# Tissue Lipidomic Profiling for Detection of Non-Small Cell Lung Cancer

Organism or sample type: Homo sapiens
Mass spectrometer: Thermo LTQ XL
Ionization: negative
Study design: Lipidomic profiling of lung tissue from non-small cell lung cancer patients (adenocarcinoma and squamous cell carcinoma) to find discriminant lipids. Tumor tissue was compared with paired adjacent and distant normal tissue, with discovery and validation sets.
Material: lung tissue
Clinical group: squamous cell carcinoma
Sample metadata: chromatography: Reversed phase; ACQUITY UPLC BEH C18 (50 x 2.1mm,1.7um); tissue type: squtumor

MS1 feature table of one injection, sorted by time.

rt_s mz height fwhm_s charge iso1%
25 377.086 9.1e5 11 - -
27 245.043 1.8e6 11 - -
27 242.080 1.4e6 5 - -
27 273.038 1.3e6 11 - -
27 302.101 9.1e5 16 - -
30 248.960 3.8e8 12 1 4
30 112.984 1.3e8 16 1 2
30 536.884 3.7e7 5 1 9
30 330.078 3.5e7 14 - -
30 154.973 3.4e7 12 - -
30 195.024 3.4e7 14 - -
30 152.977 3.3e7 12 - -
30 552.858 2.8e7 7 1 9
30 400.909 2.7e7 7 1 8
30 124.006 2.0e7 12 - -
30 146.045 1.1e7 16 - -
30 180.972 1.1e7 11 - -
30 170.943 7.4e6 9 - -
30 688.834 5.1e6 5 - -
30 259.982 4.0e6 7 - -
30 672.860 3.2e6 5 - -
30 357.055 2.8e6 11 - -
30 172.940 2.6e6 5 - -
30 305.013 2.5e6 9 - -
30 188.915 2.0e6 7 - -
30 474.842 1.8e6 5 - -
30 319.977 1.8e6 9 - -
30 282.021 1.8e6 7 - -
30 226.978 1.7e6 28 - -
30 132.029 1.7e6 14 - -
30 144.964 1.6e6 7 - -
30 181.965 1.5e6 7 - -
30 241.960 1.5e6 10 - -
30 214.048 1.4e6 14 - -
30 127.036 1.3e6 12 - -
30 102.955 1.3e6 7 - -
30 335.951 1.2e6 10 - -
30 316.948 1.2e6 9 - -
30 271.005 1.2e6 7 - -
30 458.868 1.2e6 7 - -
30 332.922 1.1e6 10 - -
30 215.032 1.1e6 7 - -
30 118.929 9.8e5 10 - -
30 406.854 9.6e5 7 - -
30 396.826 8.9e5 5 - -
30 279.039 8.4e5 7 - -
30 225.061 7.7e5 18 - -
30 141.089 7.4e5 7 - -
30 108.901 7.2e5 9 - -
30 132.982 7.0e5 7 - -
30 427.905 6.7e5 7 - -
30 253.999 6.4e5 9 - -
30 192.989 6.4e5 7 - -
30 270.880 6.3e5 9 - -
30 110.898 6.2e5 9 - -
31 264.934 1.3e8 14 1 5
31 210.998 1.7e7 14 1 5
31 135.030 1.7e7 12 1 7
31 168.951 1.2e7 14 1 4
31 416.883 1.0e7 9 - -
31 240.973 8.4e6 8 1 6
31 568.832 7.5e6 9 - -
31 196.946 5.5e6 10 - -
31 186.917 5.5e6 7 - -
31 275.956 4.8e6 7 - -
31 267.073 3.9e6 12 - -
31 201.037 3.6e6 7 - -
31 468.897 3.1e6 9 - -
31 484.871 3.0e6 7 - -
31 704.808 2.9e6 7 - -
31 191.967 2.7e6 12 - -
31 151.025 2.7e6 9 - -
31 146.982 2.6e6 10 - -
31 297.995 2.1e6 9 - -
31 164.071 1.9e6 14 - -
31 167.020 1.5e6 9 - -
31 570.831 1.5e6 9 - -
31 418.881 1.4e6 9 - -
31 452.923 1.4e6 9 - -
31 184.001 1.3e6 10 - -
31 338.867 1.2e6 9 - -
31 360.974 1.2e6 7 - -
31 257.934 1.2e6 9 - -
31 322.893 1.1e6 7 - -
31 376.948 1.1e6 13 - -
31 126.002 1.1e6 9 - -
31 171.063 1.1e6 8 - -
31 620.846 9.9e5 7 - -
31 286.979 9.9e5 9 - -
31 142.997 9.8e5 7 - -
31 460.909 9.8e5 5 - -
31 197.939 9.7e5 9 - -
31 392.922 8.8e5 7 - -
31 148.979 8.8e5 7 - -
31 236.021 8.7e5 8 - -
31 604.872 8.3e5 9 - -
31 129.016 8.3e5 11 - -
31 143.010 7.5e5 10 - -
31 500.845 7.4e5 7 - -
31 281.037 7.3e5 9 - -
31 164.953 6.9e5 7 - -
31 267.987 6.7e5 9 - -
31 254.026 6.3e5 12 - -
31 720.782 6.3e5 8 - -
31 296.913 6.3e5 9 - -
31 115.015 6.2e5 5 - -
31 203.019 6.1e5 10 - -
31 293.049 6.1e5 14 - -
33 224.999 1.0e7 10 1 5
33 157.011 6.3e6 10 - -
33 128.034 4.1e6 14 - -
33 172.985 3.4e6 12 - -
33 111.019 2.6e6 16 - -
33 217.012 2.0e6 8 - -
33 130.086 1.9e6 12 - -
33 243.062 1.5e6 12 - -
33 131.045 1.3e6 14 - -
33 251.989 1.3e6 12 - -
33 132.011 1.0e6 14 - -
33 528.897 8.5e5 8 - -
33 267.963 8.0e5 12 - -
33 512.923 8.0e5 8 - -
33 187.037 7.2e5 8 - -
33 180.066 6.9e5 12 - -
33 220.944 6.8e5 10 - -
33 207.968 6.8e5 10 - -
33 348.896 6.7e5 10 - -
33 432.857 6.6e5 7 - -
33 258.060 6.5e5 7 - -
33 236.015 6.5e5 10 - -
33 264.028 6.4e5 12 - -
33 198.944 6.4e5 7 - -
33 104.034 6.2e5 16 - -
34 145.061 3.8e6 12 1 10
34 128.958 2.5e6 14 - -
34 118.050 1.7e6 16 - -
34 347.060 1.5e6 14 - -
34 150.041 1.4e6 12 - -
34 353.161 1.4e6 9 1 22
34 131.081 9.3e5 19 - -
34 179.055 7.9e5 14 - -
34 251.995 7.1e5 10 - -
34 274.034 6.6e5 8 - -
34 280.908 6.4e5 10 - -
37 334.076 1.2e6 21 - -
37 140.011 5.7e5 13 - -
38 505.186 7.3e5 11 - -
40 173.103 2.1e6 21 - -
40 154.061 2.0e6 23 - -
40 560.965 1.1e6 7 - -
42 187.041 2.3e6 14 - -
42 265.148 1.8e6 9 1 13
42 528.959 1.3e6 9 - -
43 666.061 3.4e6 9 1 48
43 726.951 1.4e6 9 1 18
45 612.958 1.0e6 9 - -
45 568.268 7.1e5 16 1 54
45 555.272 6.1e5 7 - -
45 578.956 5.7e5 7 - -
47 619.290 1.3e7 10 1 34
47 233.154 1.9e6 10 1 17
47 595.289 1.8e6 10 1 30
47 544.268 8.7e5 8 1 25
47 309.174 6.9e5 9 1 18
49 612.331 2.5e6 11 1 35
49 520.268 7.5e5 10 1 29
49 158.977 7.3e5 23 1 13
49 555.290 5.7e5 7 1 30
51 524.278 1.4e7 9 1 31
51 507.273 1.7e6 11 1 30
51 512.299 1.2e6 11 1 29
51 249.149 8.3e5 9 - -
51 546.284 8.2e5 11 1 27
51 325.185 8.0e5 9 1 24
51 656.319 7.1e5 7 1 38
51 645.305 6.1e5 12 1 28
51 570.285 6.0e5 13 - -
52 588.331 2.2e7 11 1 34
52 295.065 5.2e6 31 1 10
52 538.315 2.8e6 11 1 32
52 621.306 2.7e6 9 1 28
52 250.145 1.6e6 9 1 16
52 293.179 1.3e6 11 1 16
52 694.945 1.2e6 7 - -
52 580.952 9.9e5 7 - -
52 632.358 9.5e5 9 1 33
52 626.957 7.1e5 9 - -
52 1043.612 6.1e5 7 1 66
52 584.240 5.9e5 9 - -
54 500.279 4.3e7 11 1 28
54 564.331 1.7e7 11 1 31
54 557.289 1.0e6 11 1 32
54 608.357 5.8e5 11 1 45
56 476.278 6.5e6 9 1 25
56 571.289 2.5e6 11 1 50
56 455.102 2.0e6 16 1 17
56 614.347 1.8e6 12 1 39
56 647.321 1.7e6 10 1 36
56 528.273 6.6e5 9 1 26
56 778.943 6.4e5 11 - -
58 590.347 4.4e6 9 1 30
58 522.284 4.4e6 11 1 25
58 597.305 3.5e6 11 1 32
58 339.200 6.8e5 11 1 21
59 526.294 8.4e6 13 1 30
59 509.289 3.6e6 11 1 25
59 483.273 1.4e6 9 1 24
59 255.233 8.1e5 11 1 23
61 502.295 3.8e6 8 1 26
63 616.363 2.5e6 11 1 35
65 540.331 6.0e7 11 1 27
65 480.310 2.3e6 9 1 29
65 584.358 1.5e6 11 1 29
65 1035.665 1.1e6 9 1 59
65 1061.680 1.0e6 9 1 62
65 608.319 9.9e5 11 1 29
66 566.347 2.8e7 12 1 31
66 528.310 1.1e7 11 1 32
66 506.325 1.1e6 11 1 25
66 610.373 8.3e5 11 1 30
68 452.279 1.5e7 10 1 24
68 973.627 6.2e5 8 1 68
70 478.294 2.1e7 12 1 25
72 592.363 3.3e6 11 1 29
73 524.335 2.8e6 11 1 28
73 504.310 1.4e6 14 1 30
73 792.942 1.3e6 9 1 19
73 407.257 9.5e5 9 1 23
73 746.937 9.0e5 9 1 13
76 323.079 1.3e6 14 1 13
76 409.273 8.5e5 10 1 27
78 599.321 5.2e7 10 1 30
78 436.284 2.2e7 11 1 24
78 524.300 6.7e6 11 1 25
78 191.019 6.1e6 10 1 6
78 526.352 2.2e6 10 1 31
78 173.008 1.8e6 10 1 8
78 554.346 1.0e6 10 1 35
79 552.367 1.3e6 9 1 36
81 462.299 6.0e6 11 1 25
81 511.304 2.1e6 9 1 27
81 271.228 9.7e5 23 - -
81 466.294 9.6e5 10 1 23
81 438.300 7.5e5 10 1 25
83 283.264 1.5e6 10 1 20
83 472.365 1.2e6 10 1 28
85 309.280 7.0e5 9 1 24
85 498.380 6.4e5 9 1 36
90 295.065 3.1e6 39 1 9
92 568.363 2.6e7 12 1 31
92 508.341 9.7e5 9 1 35
92 327.233 8.4e5 18 - -
92 636.350 6.2e5 9 1 30
94 112.984 2.2e7 31 - -
94 181.071 1.1e7 16 1 7
94 303.233 8.6e6 11 1 24
94 341.126 3.0e6 21 - -
94 594.378 2.2e6 13 1 36
94 450.299 2.1e6 11 1 23
94 370.140 2.1e6 24 - -
94 451.284 1.6e6 11 1 19
94 419.257 1.5e6 13 1 25
94 349.242 9.4e5 11 1 22
94 293.176 8.6e5 18 1 22
94 340.130 8.6e5 18 - -
94 425.284 7.2e5 11 - -
94 407.257 6.5e5 12 1 22
94 409.273 6.1e5 12 - -
94 297.243 6.1e5 13 1 22
95 662.390 2.4e6 10 - -
95 133.013 2.2e6 12 - -
95 1003.675 8.7e5 9 1 57
97 480.310 9.0e7 12 1 25
97 342.247 2.2e7 8 1 21
97 822.427 3.1e6 12 1 44
97 524.327 1.4e6 10 1 33
97 339.200 9.1e5 16 1 23
97 325.184 8.7e5 16 1 19
97 961.628 7.4e5 8 1 68
97 265.148 6.7e5 16 - -
97 290.069 6.5e5 37 - -
99 506.325 3.8e6 10 1 25
99 217.048 3.5e6 16 1 7
99 126.904 3.1e6 19 - -
99 279.089 3.0e6 21 1 10
99 427.287 1.6e6 9 1 30
99 519.334 1.1e6 9 1 32
99 249.079 8.9e5 21 1 11
100 371.137 8.7e6 26 1 13
100 368.263 6.2e6 9 1 24
100 667.534 1.1e6 7 1 38
100 278.093 7.3e5 22 - -
100 146.035 5.7e5 231 - -
102 435.288 3.9e6 9 1 17
104 552.367 1.4e6 10 1 29
106 329.249 1.1e6 9 1 25
106 225.012 6.3e5 63 - -
107 437.304 1.0e6 9 1 24
109 405.268 1.9e6 9 1 23
111 464.315 2.2e7 10 1 26
111 806.432 1.0e6 10 1 41
111 554.383 9.4e5 10 1 31
113 958.929 1.1e6 11 1 15
116 466.333 8.7e5 11 1 30
118 455.102 1.3e6 18 1 15
118 500.396 1.3e6 12 1 33
118 311.296 1.1e6 11 1 23
118 526.412 7.9e5 10 1 29
120 337.312 5.8e5 10 1 23
126 248.960 1.4e6 15 1 5
129 491.320 6.4e5 10 1 31
132 217.048 3.6e6 14 1 6
132 331.265 9.4e5 14 1 24
132 174.955 8.4e5 157 - -
132 339.200 6.4e5 14 1 23
132 596.394 5.7e5 11 1 35
133 281.249 8.4e5 9 1 22
133 244.067 7.1e5 20 - -
136 404.105 2.8e6 169 - -
138 126.904 4.3e6 20 - -
138 377.086 1.5e6 36 - -
138 505.336 6.0e5 9 1 30
139 465.305 4.5e7 9 1 29
139 170.832 3.6e6 12 1 5
139 168.835 2.2e6 13 - -
139 647.385 1.9e6 11 1 39
139 807.422 1.3e6 12 1 48
139 174.828 7.0e5 13 - -
140 191.019 1.1e6 11 1 8
140 173.008 7.7e5 11 1 8
140 262.769 5.8e5 14 - -
141 508.341 5.8e5 14 1 29
142 370.279 1.7e6 15 1 25
143 455.319 6.8e5 7 1 26
145 224.803 6.9e5 114 - -
147 469.021 6.4e5 31 1 13
156 561.380 6.3e5 17 1 38
164 492.346 6.5e5 12 1 28
172 591.391 9.0e5 13 1 39
174 455.102 1.3e6 31 - -
185 248.960 1.4e6 42 - -
189 371.137 4.9e6 20 1 15
189 341.126 1.6e6 14 1 15
189 370.140 1.3e6 20 - -
191 126.904 3.5e6 13 - -
191 217.048 2.2e6 13 1 7
191 279.089 1.4e6 13 1 10
191 168.835 8.2e5 18 - -
191 244.067 5.7e5 12 - -
192 170.832 1.3e6 18 1 6
195 605.407 8.2e5 11 1 38
204 865.504 1.2e6 11 1 59
215 841.504 1.5e6 11 1 53
218 455.102 2.1e6 59 1 16
224 817.504 3.2e6 14 1 55
228 295.065 2.0e6 96 1 9
235 867.519 3.4e6 11 1 56
235 793.503 2.7e6 13 1 47
238 446.377 1.1e6 18 1 35
243 769.504 5.4e6 13 1 49
247 905.520 8.7e5 12 1 51
248 843.519 2.7e6 12 1 56
252 869.535 1.6e6 12 1 57
257 849.549 5.7e5 29 - -
260 881.520 1.3e6 14 1 48
263 819.519 6.2e6 19 1 53
268 898.562 3.3e6 9 1 57
273 719.536 6.6e6 12 1 43
273 869.535 3.2e6 15 1 58
275 722.499 2.2e6 10 1 39
276 845.535 1.8e6 29 1 57
278 552.464 5.9e5 12 1 37
281 745.551 6.2e6 13 1 46
283 799.533 1.7e6 12 - -
285 874.561 8.2e6 12 1 56
288 748.514 2.0e6 17 1 41
290 900.577 9.1e5 17 1 49
294 1151.707 2.9e6 8 1 62
295 775.533 1.9e6 22 1 28
299 249.078 1.5e6 36 - -
299 573.418 7.2e5 13 - -
301 244.067 3.7e6 16 - -
301 953.598 1.2e6 9 - -
302 217.048 2.4e7 17 1 7
302 133.013 2.4e6 15 - -
302 565.432 1.0e6 9 - -
302 141.019 7.6e5 64 - -
302 867.517 7.5e5 17 - -
302 119.024 7.2e5 107 - -
302 195.050 6.7e5 20 - -
302 307.067 6.0e5 7 - -
303 771.519 2.6e8 10 1 48
303 795.519 4.9e7 10 1 45
303 871.550 4.5e7 11 1 54
303 745.503 4.1e7 10 1 47
303 769.503 3.4e7 10 1 46
303 847.550 1.3e7 10 1 53
303 869.534 9.4e6 12 1 54
303 806.498 9.4e6 9 - -
303 743.487 6.8e6 9 1 59
